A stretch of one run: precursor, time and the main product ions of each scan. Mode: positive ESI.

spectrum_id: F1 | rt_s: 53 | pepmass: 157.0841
       m/z norm. int.
   95.0883         91
   97.1012        123
   99.0429        172
  112.0833        149
  112.1145        108
  113.0932         81
  126.0370        149
  133.9752        123
  139.0745        107
  157.0859        999

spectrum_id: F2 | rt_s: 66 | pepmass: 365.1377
       m/z norm. int.
  143.1080         65
  157.1216         67
  173.0257         65
  188.0717        191
  189.0715        101
  205.0948         94
  233.1725         77
  335.9633         75
  349.2578        122
  365.1369        999

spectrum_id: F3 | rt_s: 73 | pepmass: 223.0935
       m/z norm. int.
  119.0485        104
  120.0825         97
  125.0344        111
  149.0927         86
  189.0416         96
  207.1023        107
  207.1496        140
  216.0618         99
  221.0744        107
  223.0945        999

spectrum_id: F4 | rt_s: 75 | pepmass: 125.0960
       m/z norm. int.
   81.0706         82
   88.9306        165
  106.9899         91
  107.0487         75
  107.0863        274
  125.0980        999

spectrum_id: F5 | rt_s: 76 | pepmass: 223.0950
       m/z norm. int.
   95.0857         90
  105.0665         82
  109.1020         79
  149.0950         67
  166.0868         93
  187.1038        101
  188.0237         77
  205.0637         78
  205.0826         76
  223.0944        999

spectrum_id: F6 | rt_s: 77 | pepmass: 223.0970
       m/z norm. int.
   87.0785         71
  109.0992         71
  120.0799        124
  131.9794         94
  133.0669         59
  155.9733         83
  166.0891        191
  197.1855         70
  207.1362         87
  223.0952        999

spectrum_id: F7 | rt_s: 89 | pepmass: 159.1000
       m/z norm. int.
   90.9523         89
   94.0683         95
   98.0684        134
  111.0778         88
  131.9741        266
  133.0826        110
  141.0924        999
  141.9626        101
  142.0934        147
  157.0099        100

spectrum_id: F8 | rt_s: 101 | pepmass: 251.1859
       m/z norm. int.
   95.0816        244
  117.0908        999
  140.0690        265
  164.1147        319
  175.1340        226
  177.1323        218
  179.0887        223
  214.9861        233
  235.0808        233
  251.1864        267

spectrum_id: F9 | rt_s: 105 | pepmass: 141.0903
       m/z norm. int.
   81.0664         70
   95.0506         57
   97.0673        120
   98.0733         92
  113.0951         69
  114.1163         52
  123.0819        141
  125.0968        113
  141.0924        999

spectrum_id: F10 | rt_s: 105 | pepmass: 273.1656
       m/z norm. int.
  135.1180         43
  136.1189         43
  213.0971         50
  228.1691         67
  237.1138         39
  244.2727         43
  255.1602         78
  256.1076         44
  271.1505         67
  273.1677        999

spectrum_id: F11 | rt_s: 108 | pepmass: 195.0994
       m/z norm. int.
   89.0599        214
   99.0852        259
  105.0378        172
  107.0828        208
  135.0414        157
  168.1146        155
  176.9772        133
  179.1235        152
  193.0550         95
  195.0988        999

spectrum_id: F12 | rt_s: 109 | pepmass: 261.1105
       m/z norm. int.
  188.0735        117
  200.1216        124
  225.1499        281
  227.0923        161
  227.1626        179
  242.1510        171
  243.1698        124
  245.0703        121
  245.1756        215
  261.1105        999

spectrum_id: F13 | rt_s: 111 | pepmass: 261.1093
       m/z norm. int.
   97.0656        106
  123.0824        102
  207.1408        176
  209.1199        121
  223.0899         93
  225.1484        127
  227.1282        132
  227.1660        258
  243.1555        111
  261.1088        999

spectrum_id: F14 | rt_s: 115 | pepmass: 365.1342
       m/z norm. int.
  135.1021        135
  157.1206        243
  167.0680        106
  175.1328         69
  185.0846        272
  200.1095         71
  207.0967        144
  269.1043         75
  349.2578        260
  365.1387        999

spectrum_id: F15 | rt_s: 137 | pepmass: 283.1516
       m/z norm. int.
   99.0435        173
  167.1064        232
  171.1077        214
  180.0997        116
  183.1176        170
  247.1333        143
  265.2545        144
  267.1432        133
  281.1353        413
  283.1512        999

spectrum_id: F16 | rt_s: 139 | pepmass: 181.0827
       m/z norm. int.
   95.0828        122
  107.0487        171
  107.0808        173
  121.0260        170
  123.0806        176
  134.1152        200
  163.0729        146
  164.0788        125
  173.0808        171
  181.0851        999

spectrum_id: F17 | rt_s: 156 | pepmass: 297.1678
       m/z norm. int.
  115.0380         92
  127.0389         96
  133.0522        101
  163.0742         71
  193.0821         82
  203.0786        154
  244.0329         71
  295.1213         86
  295.1408         76
  297.1663        999

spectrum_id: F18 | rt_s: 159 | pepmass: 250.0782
       m/z norm. int.
  107.0523         96
  191.1018         88
  191.1411         81
  193.0646         95
  213.1118        100
  214.1180         82
  231.1236        104
  233.1183         95
  237.0266         84
  250.0779        999

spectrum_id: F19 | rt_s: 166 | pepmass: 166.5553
       m/z norm. int.
  106.0348        605
  107.0867        388
  115.0409        394
  124.0474        848
  133.0490        437
  146.0404        588
  149.0973        703
  151.0102        417
  155.0477        384
  158.0493        999

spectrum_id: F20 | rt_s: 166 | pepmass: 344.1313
       m/z norm. int.
  163.0755        252
  164.0780         69
  181.0508        378
  193.0496         57
  199.0597         57
  211.0762        187
  214.0680        194
  236.0810        999
  237.0853         98
  309.1139         96

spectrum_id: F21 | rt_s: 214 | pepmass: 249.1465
       m/z norm. int.
  113.0574         19
  115.0745         29
  117.0923         22
  132.1631         17
  135.0786         28
  165.0849         13
  171.1150         20
  191.1417         19
  229.0722         23
  249.1457        999

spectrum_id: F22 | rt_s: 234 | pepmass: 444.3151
       m/z norm. int.
  143.1048        126
  175.1345        116
  205.1196         86
  233.0808        140
  251.0895         89
  393.2662         86
  407.2375         85
  411.2629         96
  427.2949        140
  444.3156        999

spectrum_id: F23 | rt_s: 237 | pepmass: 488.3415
       m/z norm. int.
   87.0794         31
  103.0772        104
  131.1026         69
  151.0775         30
  165.0911         39
  177.1139         30
  233.0840         31
  471.3110         45
  486.3190         44
  488.3409        999

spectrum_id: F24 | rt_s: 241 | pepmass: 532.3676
       m/z norm. int.
  103.0779        149
  163.1129        102
  183.1026         97
  293.1822        103
  461.2786        103
  516.3328        106
  530.2213        144
  530.2951        160
  530.3568         90
  532.3676        999

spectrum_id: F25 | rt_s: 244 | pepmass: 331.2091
       m/z norm. int.
  105.0385         50
  149.0607        999
  150.0667         54
  167.0727         56
  209.1194         91
  233.1548         63
  251.1665        469
  252.1670         53
  295.1933        137
  331.2093        610

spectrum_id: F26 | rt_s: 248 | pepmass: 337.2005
       m/z norm. int.
  143.1078         24
  202.1133         25
  223.1678         24
  249.1489         30
  317.1801         26
  319.1610         25
  321.2432         25
  335.1880         69
  335.2191         60
  337.1985        999

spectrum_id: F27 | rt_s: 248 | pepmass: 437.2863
       m/z norm. int.
  108.0871         27
  223.0937         31
  265.0807         27
  305.1477         31
  417.2562         60
  419.2727         33
  431.2448         27
  435.2412        212
  435.2714        337
  437.2870        999

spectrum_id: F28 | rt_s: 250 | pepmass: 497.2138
       m/z norm. int.
  155.0707         59
  173.0842         80
  217.1079        179
  219.0756        268
  220.0782         65
  261.1098        999
  262.1147         54
  281.1151        106
  495.2872         59
  497.2174        272

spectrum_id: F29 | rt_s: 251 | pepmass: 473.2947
       m/z norm. int.
  103.0751        999
  133.0869        479
  147.1036        714
  177.1139        372
  227.1279        318
  261.1082        549
  471.1632        356
  471.2565        507
  471.3003        476
  473.2982        697

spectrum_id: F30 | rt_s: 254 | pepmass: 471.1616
       m/z norm. int.
  133.0904         35
  147.1018         52
  193.1227         29
  199.1329         55
  236.0854         59
  239.0837         32
  261.1104        112
  435.2650         34
  451.2408         30
  471.1611        999

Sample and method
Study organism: Homo sapiens
Instrument: maXis
Preparation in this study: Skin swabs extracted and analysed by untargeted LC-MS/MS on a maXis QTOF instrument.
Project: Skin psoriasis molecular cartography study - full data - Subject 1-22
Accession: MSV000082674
